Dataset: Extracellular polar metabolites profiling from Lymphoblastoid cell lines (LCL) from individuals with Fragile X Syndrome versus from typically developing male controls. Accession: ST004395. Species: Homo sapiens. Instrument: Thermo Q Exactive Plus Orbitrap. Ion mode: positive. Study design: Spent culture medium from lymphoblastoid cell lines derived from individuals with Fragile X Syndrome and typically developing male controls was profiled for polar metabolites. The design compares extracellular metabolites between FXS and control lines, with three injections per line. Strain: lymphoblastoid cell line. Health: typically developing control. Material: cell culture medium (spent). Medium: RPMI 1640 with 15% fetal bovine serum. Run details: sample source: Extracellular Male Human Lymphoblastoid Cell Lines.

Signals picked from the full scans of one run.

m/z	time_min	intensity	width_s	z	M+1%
168.123	2.97	5.8e4	13	-	-
142.142	2.97	2.3e4	9	-	-
161.071	2.99	4.8e4	20	-	-
178.119	2.99	4.2e4	16	-	-
206.138	3.01	3.8e5	20	1	12
221.017	3.01	9.0e4	16	-	-
296.044	3.01	8.1e4	19	-	-
116.053	3.01	5.4e4	22	-	-
181.133	3.01	3.8e4	36	-	-
130.154	3.01	3.6e4	55	-	-
195.113	3.01	3.5e4	32	-	-
210.076	3.01	3.2e4	28	-	-
298.041	3.04	4.7e4	10	-	-
464.030	3.04	4.0e4	9	-	-
400.068	3.04	3.4e4	9	-	-
355.011	3.06	7.5e4	15	-	-
224.029	3.06	6.7e4	20	-	-
223.015	3.06	4.2e4	10	-	-
357.006	3.06	3.2e4	7	-	-
429.278	3.06	2.9e4	22	-	-
211.107	3.09	1.5e5	20	-	-
187.060	3.09	3.2e4	26	-	-
212.212	3.11	6.8e4	39	-	-
908.255	3.11	5.5e4	70	-	-
169.170	3.11	5.2e4	16	-	-
183.185	3.11	4.5e4	47	-	-
185.184	3.11	4.3e4	12	-	-
182.084	3.11	4.0e4	57	-	-
113.111	3.11	4.0e4	20	-	-
287.080	3.11	3.9e4	33	-	-
154.134	3.11	3.9e4	10	-	-
183.113	3.11	3.8e4	36	-	-
154.123	3.11	3.7e4	29	-	-
113.082	3.11	3.2e4	19	-	-
99.100	3.11	3.1e4	22	-	-
217.104	3.11	3.0e4	13	-	-
99.067	3.11	3.0e4	10	-	-
160.152	3.11	3.0e4	12	-	-
134.063	3.11	3.0e4	6	-	-
980.273	3.11	2.8e4	19	1	97
226.107	3.14	2.2e5	45	-	-
260.185	3.14	2.1e5	41	1	17
454.109	3.14	1.2e5	23	1	29
181.108	3.14	1.0e5	23	-	-
118.069	3.14	6.4e4	25	-	-
142.097	3.14	5.4e4	58	-	-
76.076	3.14	3.8e4	63	-	-
134.117	3.14	3.8e4	26	-	-
520.373	3.14	3.5e4	44	-	-
206.154	3.14	3.5e4	16	-	-
125.038	3.14	2.8e4	17	-	-
214.971	3.14	2.7e4	15	-	-
180.065	3.16	1.0e5	20	-	-
174.055	3.16	9.9e4	25	-	-
302.123	3.16	6.1e4	41	-	-
560.469	3.16	4.5e4	89	-	-
388.341	3.16	4.3e4	103	-	-
201.123	3.16	4.2e4	42	-	-
241.179	3.16	3.7e4	33	-	-
177.077	3.16	3.2e4	22	-	-
538.162	3.16	3.2e4	10	-	-
365.206	3.16	3.0e4	15	-	-
206.066	3.16	2.4e4	12	-	-
178.097	3.18	4.1e4	35	-	-
127.050	3.18	3.1e4	7	-	-
205.108	3.18	2.8e4	13	-	-
203.081	3.21	6.2e4	30	-	-
146.060	3.21	5.4e4	17	-	-
74.080	3.21	5.2e4	39	-	-
156.158	3.21	5.0e4	106	-	-
318.278	3.21	4.8e4	33	-	-
163.086	3.21	3.2e4	9	-	-
154.061	3.21	2.8e4	14	-	-
265.118	3.23	4.6e4	38	-	-
185.071	3.23	3.6e4	12	-	-
226.180	3.23	3.6e4	16	-	-
100.040	3.23	2.7e4	17	-	-
710.515	3.23	2.6e4	12	-	-
399.026	3.26	1.7e5	19	1	24
105.034	3.26	1.5e5	25	-	-
484.004	3.26	3.5e4	16	-	-
89.073	3.26	3.1e4	22	-	-
184.097	3.26	3.1e4	16	-	-
123.051	3.28	2.2e5	16	-	-
123.060	3.28	2.1e5	14	-	-
150.057	3.28	6.8e4	7	-	-
251.102	3.28	5.9e4	19	-	-
211.119	3.28	5.4e4	12	-	-
123.066	3.28	4.5e4	49	-	-
551.631	3.28	4.3e4	68	-	-
130.032	3.28	3.0e4	20	-	-
119.060	3.30	1.2e5	14	-	-
247.107	3.30	8.3e4	25	-	-
159.100	3.30	5.3e4	74	-	-
237.134	3.30	4.4e4	15	-	-
121.076	3.30	4.0e4	16	-	-
664.455	3.30	3.5e4	58	-	-
124.052	3.33	2.5e5	13	-	-
164.082	3.33	8.8e4	19	-	-
186.112	3.33	7.5e4	54	-	-
285.200	3.33	4.9e4	57	-	-
159.091	3.33	2.7e4	17	-	-
227.175	3.33	2.7e4	13	-	-
139.098	3.35	1.1e5	26	-	-
179.073	3.35	8.2e4	25	-	-
166.086	3.35	6.0e4	112	-	-
426.140	3.35	5.0e4	25	-	-
188.110	3.35	4.5e4	38	-	-
132.981	3.35	4.4e4	64	-	-
229.118	3.35	3.8e4	26	-	-
292.165	3.35	3.6e4	10	-	-
99.075	3.35	3.4e4	31	-	-
133.086	3.35	3.0e4	12	-	-
140.143	3.35	2.7e4	12	-	-
242.284	3.35	2.6e4	15	-	-
97.040	3.38	1.8e5	16	-	-
235.118	3.38	6.9e4	16	-	-
101.116	3.38	3.9e4	49	-	-
182.092	3.38	3.4e4	39	-	-
176.093	3.38	3.4e4	15	-	-
330.165	3.40	6.5e4	41	-	-
216.123	3.40	4.9e4	78	-	-
83.086	3.40	4.7e4	78	-	-
153.066	3.40	4.7e4	19	-	-
229.191	3.40	4.4e4	55	-	-
198.123	3.40	3.7e4	32	-	-
429.278	3.40	3.6e4	44	-	-
71.069	3.40	3.6e4	23	-	-
156.042	3.40	3.3e4	12	-	-
177.102	3.40	3.3e4	10	-	-
174.131	3.40	3.0e4	36	-	-
168.065	3.40	3.0e4	15	-	-
150.058	3.43	1.5e5	13	-	-
160.097	3.43	1.1e5	20	-	-
272.185	3.43	6.9e4	30	-	-
170.117	3.43	6.1e4	88	-	-
184.108	3.43	5.7e4	30	-	-
196.097	3.43	3.9e4	20	-	-
420.331	3.43	3.8e4	25	-	-
314.268	3.43	3.5e4	17	-	-
116.082	3.43	3.0e4	20	-	-
114.104	3.45	4.8e4	74	-	-
168.090	3.45	4.4e4	10	-	-
113.111	3.45	3.8e4	16	-	-
144.065	3.45	3.1e4	13	-	-
257.128	3.45	2.9e4	15	-	-
151.097	3.47	1.1e5	42	-	-
74.099	3.47	5.1e4	17	-	-
201.196	3.47	4.8e4	74	-	-
168.102	3.47	4.7e4	87	-	-
135.066	3.47	4.4e4	28	-	-
167.118	3.47	3.8e4	22	-	-
199.108	3.47	3.6e4	30	-	-
99.067	3.47	3.4e4	15	-	-
162.112	3.47	3.2e4	9	-	-
263.096	3.50	1.6e5	17	-	-
188.092	3.50	6.7e4	23	-	-
375.223	3.50	3.4e4	9	-	-
235.080	3.50	3.2e4	17	-	-
290.102	3.52	1.8e5	28	1	25
140.107	3.52	6.8e4	133	-	-
88.073	3.52	3.8e4	17	-	-
113.082	3.52	3.3e4	23	-	-
154.912	3.55	3.9e4	10	-	-
197.103	3.57	1.4e5	17	-	-
196.064	3.57	3.5e4	9	-	-
206.103	3.57	3.2e4	13	-	-
150.091	3.57	3.1e4	12	-	-
154.086	3.59	8.3e4	29	-	-
88.077	3.59	8.2e4	7	-	-
198.017	3.59	5.5e4	74	-	-
108.056	3.59	4.7e4	109	-	-
130.065	3.59	4.4e4	73	-	-
176.143	3.59	3.3e4	19	-	-
232.118	3.62	4.6e4	23	-	-
191.092	3.62	4.5e4	96	-	-
149.071	3.62	4.4e4	32	-	-
113.112	3.62	3.6e4	12	-	-
121.076	3.62	3.6e4	9	-	-
113.060	3.62	3.6e4	14	-	-
343.295	3.62	2.8e4	16	-	-
70.066	3.64	4.1e5	86	-	-
233.092	3.64	7.0e4	17	-	-
83.050	3.64	3.7e4	13	-	-
209.103	3.64	3.5e4	14	-	-
81.058	3.64	3.4e4	13	-	-
188.107	3.64	3.4e4	74	-	-
482.058	3.64	2.6e4	9	-	-
245.149	3.64	2.5e4	7	-	-
134.060	3.67	4.6e5	6	-	-
195.076	3.67	5.6e4	20	-	-
165.077	3.67	4.0e4	19	-	-
185.128	3.67	3.7e4	23	-	-
180.113	3.67	3.5e4	20	-	-
185.092	3.67	3.1e4	19	-	-
112.089	3.67	3.1e4	10	-	-
261.121	3.67	2.9e4	12	-	-
218.138	3.69	5.0e4	33	-	-
96.056	3.69	4.0e4	80	-	-
137.046	3.72	3.3e5	7	-	-
121.040	3.72	2.7e5	17	-	-
117.960	3.72	6.0e4	65	-	-
71.050	3.72	5.1e4	64	-	-
127.098	3.72	4.7e4	55	-	-
163.133	3.72	4.3e4	25	-	-
140.037	3.72	3.2e4	22	-	-
197.092	3.72	2.7e4	7	-	-
139.050	3.74	2.4e5	25	-	-
184.097	3.74	6.2e4	13	-	-
165.138	3.74	6.0e4	110	-	-
104.037	3.74	5.7e4	141	-	-
664.455	3.74	3.6e4	13	-	-
170.103	3.76	1.0e5	14	-	-
99.100	3.76	4.2e4	14	-	-
213.159	3.76	3.6e4	13	-	-
170.072	3.79	4.2e5	17	-	-
170.070	3.79	1.5e5	19	-	-
170.066	3.79	1.2e5	16	-	-
120.056	3.79	1.2e5	17	-	-
244.154	3.79	8.5e4	26	-	-
153.077	3.79	8.0e4	32	-	-
169.097	3.79	7.6e4	56	-	-
167.118	3.79	6.8e4	39	-	-
154.077	3.79	5.8e4	13	-	-
162.102	3.79	5.5e4	69	-	-
154.074	3.79	5.2e4	13	-	-
168.077	3.79	5.2e4	33	-	-
186.008	3.79	4.4e4	36	-	-
225.123	3.79	4.0e4	36	-	-
186.124	3.79	3.8e4	25	-	-
214.108	3.79	3.5e4	33	-	-
160.984	3.79	3.5e4	49	-	-
169.108	3.79	3.1e4	23	-	-
152.064	3.81	1.1e5	12	-	-
170.057	3.81	1.1e5	13	-	-
204.123	3.81	7.0e4	14	-	-
111.020	3.81	6.8e4	84	-	-
231.251	3.81	6.3e4	22	-	-
234.134	3.81	6.2e4	45	-	-
123.067	3.81	4.7e4	22	-	-
228.123	3.81	4.0e4	26	-	-
76.357	3.81	3.5e4	35	-	-
171.078	3.84	3.9e5	14	-	-
347.140	3.84	1.5e5	10	-	-
120.044	3.84	7.1e4	19	-	-
147.055	3.84	6.2e4	123	-	-
274.054	3.84	6.1e4	14	-	-
175.119	3.84	4.9e4	22	-	-
163.112	3.84	4.6e4	51	-	-
125.038	3.84	3.4e4	36	-	-
182.081	3.84	3.4e4	13	-	-
138.128	3.84	3.2e4	39	-	-
196.077	3.86	3.0e5	14	-	-
195.081	3.86	1.1e5	10	-	-
106.065	3.86	1.1e5	16	-	-
164.107	3.86	5.2e4	90	-	-
398.083	3.86	4.7e4	10	-	-
131.081	3.86	4.0e4	6	-	-
315.327	3.86	4.0e4	86	-	-
181.133	3.86	3.7e4	42	-	-
360.362	3.86	3.5e4	19	-	-
159.168	3.86	3.2e4	19	-	-
91.054	3.88	1.3e5	6	-	-
193.097	3.88	1.1e5	16	-	-
193.108	3.88	7.2e4	88	-	-
154.123	3.88	5.1e4	32	-	-
503.319	3.88	4.2e4	46	-	-
213.123	3.88	4.2e4	25	-	-
161.082	3.88	3.5e4	12	-	-
142.086	3.91	2.7e5	19	-	-
154.061	3.91	2.6e5	25	-	-
152.065	3.91	1.5e5	23	-	-
186.076	3.91	1.1e5	13	-	-
242.113	3.91	8.6e4	36	-	-
170.010	3.91	8.5e4	13	-	-
160.152	3.91	7.3e4	26	-	-
286.103	3.91	7.0e4	17	-	-
136.112	3.91	5.7e4	33	-	-
200.128	3.91	5.5e4	36	-	-
165.102	3.91	5.4e4	65	-	-
124.040	3.91	5.0e4	42	-	-
192.138	3.91	4.8e4	35	-	-
177.077	3.91	4.7e4	23	-	-
155.093	3.91	4.0e4	22	-	-
144.113	3.91	3.2e4	9	-	-
230.247	3.93	2.3e5	27	-	-
399.250	3.93	5.4e4	105	-	-
157.994	3.93	4.5e4	46	-	-
214.180	3.93	4.2e4	22	-	-
113.082	3.93	4.1e4	12	-	-
271.074	3.93	4.0e4	17	-	-
420.331	3.93	3.9e4	20	-	-
76.076	3.93	3.9e4	9	-	-
154.134	3.93	3.8e4	19	-	-
141.983	3.93	3.8e4	52	-	-
369.428	3.93	3.3e4	32	-	-
185.201	3.93	3.1e4	14	-	-
184.206	3.96	6.0e4	91	-	-
287.080	3.96	5.2e4	46	-	-
164.070	3.96	3.7e4	19	-	-
377.145	3.98	2.9e5	22	-	-
122.060	3.98	9.3e4	19	-	-
206.081	3.98	5.2e4	12	-	-
114.104	3.98	4.9e4	30	-	-
130.032	3.98	3.7e4	27	-	-
93.041	3.98	3.6e4	19	-	-
399.127	4.01	1.3e5	17	-	-
143.081	4.01	9.8e4	71	-	-
167.081	4.01	9.2e4	60	-	-
305.085	4.01	7.3e4	25	-	-
151.116	4.01	7.2e4	25	-	-
285.200	4.01	5.3e4	25	-	-
339.264	4.01	4.8e4	91	-	-
132.981	4.01	4.1e4	27	-	-
176.070	4.01	3.6e4	9	-	-
289.085	4.01	3.1e4	14	-	-
532.352	4.01	2.8e4	14	-	-
283.103	4.03	3.3e5	19	1	12
162.055	4.03	1.6e5	16	-	-
215.103	4.03	5.5e4	32	-	-
150.066	4.03	4.6e4	68	-	-
168.157	4.03	3.3e4	26	-	-
209.128	4.05	6.3e4	32	-	-
206.117	4.05	5.4e4	29	-	-
261.120	4.05	3.6e4	22	-	-
198.076	4.08	9.7e4	17	-	-
378.148	4.08	5.9e4	19	-	-
110.097	4.08	5.5e4	122	-	-
107.061	4.08	5.1e4	120	-	-
127.050	4.08	3.8e4	19	-	-
155.081	4.10	5.8e4	96	-	-
99.100	4.10	4.2e4	13	-	-
129.066	4.10	3.6e4	22	-	-
130.164	4.10	3.3e4	14	-	-
191.111	4.10	3.2e4	12	-	-
312.130	4.13	2.6e5	16	-	-
180.088	4.13	1.8e5	19	-	-
277.199	4.13	8.6e4	190	-	-
88.079	4.13	5.0e4	13	-	-
213.160	4.13	4.7e4	39	-	-
89.060	4.13	4.6e4	35	-	-
166.050	4.13	3.4e4	10	-	-
135.080	4.13	3.3e4	16	-	-
124.041	4.13	3.2e4	17	-	-
140.070	4.15	1.1e5	36	-	-
85.029	4.15	5.0e4	25	-	-
229.118	4.15	4.8e4	20	-	-
113.103	4.15	4.5e4	22	-	-
209.102	4.15	4.3e4	14	-	-
88.073	4.15	4.2e4	22	-	-
344.227	4.15	4.1e4	9	-	-
85.040	4.15	3.8e4	57	-	-
225.123	4.15	3.4e4	10	-	-
190.107	4.17	3.8e5	46	-	-
257.149	4.17	8.0e4	36	-	-
263.081	4.17	5.9e4	32	-	-
560.470	4.17	4.7e4	9	-	-
146.081	4.17	4.2e4	48	-	-
235.080	4.17	3.9e4	7	-	-
188.107	4.17	3.7e4	17	-	-
89.108	4.20	7.2e4	72	-	-
357.087	4.20	6.2e4	22	-	-
190.050	4.20	4.8e4	23	-	-
195.113	4.20	4.8e4	36	-	-
113.082	4.20	4.2e4	14	-	-
369.428	4.20	3.8e4	7	-	-
175.119	4.20	3.6e4	22	-	-
83.050	4.20	3.6e4	22	-	-
208.133	4.22	9.4e4	43	-	-
186.008	4.22	4.3e4	19	-	-
76.076	4.22	4.3e4	10	-	-
161.082	4.22	4.3e4	10	-	-
182.092	4.22	4.1e4	17	-	-
204.223	4.22	3.7e4	10	-	-
273.059	4.25	2.9e5	16	-	-
289.033	4.25	8.3e4	14	-	-
269.211	4.25	3.8e4	20	-	-
296.135	4.27	3.7e5	14	1	12
180.065	4.27	2.5e5	17	-	-
227.102	4.27	2.5e5	23	-	-
158.081	4.27	2.0e5	26	-	-
419.061	4.27	9.3e4	50	-	-
230.138	4.27	8.1e4	19	-	-
233.067	4.27	7.8e4	12	-	-
140.037	4.27	5.6e4	35	-	-
358.233	4.27	4.7e4	129	-	-
268.177	4.27	4.6e4	14	-	-
247.129	4.27	4.4e4	10	-	-
83.086	4.27	3.6e4	22	-	-
252.074	4.27	3.6e4	7	-	-
197.128	4.29	2.8e5	17	-	-
268.103	4.29	1.6e5	16	-	-
272.160	4.29	7.5e4	25	-	-
134.096	4.29	5.8e4	38	-	-
138.043	4.29	5.5e4	14	-	-
186.185	4.29	4.9e4	26	-	-
178.108	4.29	4.6e4	113	-	-
132.056	4.29	3.9e4	30	-	-
70.066	4.32	4.5e5	38	-	-
291.116	4.32	4.4e5	24	1	21
